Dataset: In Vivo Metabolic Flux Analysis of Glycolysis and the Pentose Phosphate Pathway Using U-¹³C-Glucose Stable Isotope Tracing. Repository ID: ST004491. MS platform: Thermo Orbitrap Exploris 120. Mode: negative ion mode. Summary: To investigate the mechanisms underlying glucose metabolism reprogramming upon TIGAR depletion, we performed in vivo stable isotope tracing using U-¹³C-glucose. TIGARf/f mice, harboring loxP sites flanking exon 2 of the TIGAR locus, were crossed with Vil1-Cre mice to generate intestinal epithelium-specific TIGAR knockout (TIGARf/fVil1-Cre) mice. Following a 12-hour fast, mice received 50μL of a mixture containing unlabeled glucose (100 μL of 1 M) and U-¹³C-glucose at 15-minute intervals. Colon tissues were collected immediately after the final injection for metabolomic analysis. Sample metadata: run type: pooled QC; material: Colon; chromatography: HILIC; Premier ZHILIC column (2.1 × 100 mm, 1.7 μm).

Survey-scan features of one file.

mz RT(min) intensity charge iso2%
90.0097 9.81 2.9e4 - -
92.0254 9.81 2.6e4 - -
106.0285 9.81 2.7e4 - -
82.0287 9.81 2.6e4 - -
117.0206 9.82 9.9e4 1 -
107.0237 9.82 3.4e4 - -
80.0016 9.84 1.4e5 - -
123.0186 9.84 4.0e4 - -
120.0206 9.84 3.2e4 - -
107.0237 9.85 3.0e4 - -
92.0256 9.86 2.4e4 - -
135.0424 9.87 1.5e5 - -
117.0207 9.87 1.0e5 - -
92.0128 9.87 5.0e4 - -
108.0316 9.87 4.0e4 - -
112.0154 9.87 5.0e4 - -
117.0207 9.88 9.9e4 - -
79.0176 9.88 3.9e4 - -
120.0206 9.88 3.2e4 - -
92.0254 9.88 2.4e4 1 95
112.9993 9.89 3.4e4 - -
80.0016 9.89 1.4e5 - -
108.0315 9.90 4.2e4 - -
123.0186 9.91 3.9e4 - -
84.9906 9.92 1.0e5 - -
117.0206 9.93 9.6e4 - -
92.0128 9.93 4.8e4 1 -
82.0284 9.93 3.0e4 - -
80.0016 9.93 1.4e5 - -
79.0175 9.93 3.9e4 - -
82.0286 9.94 2.7e4 - -
82.0287 9.96 2.1e4 - -
117.0207 9.97 9.2e4 - -
92.0254 9.97 2.2e4 - -
92.0128 9.98 4.7e4 - -
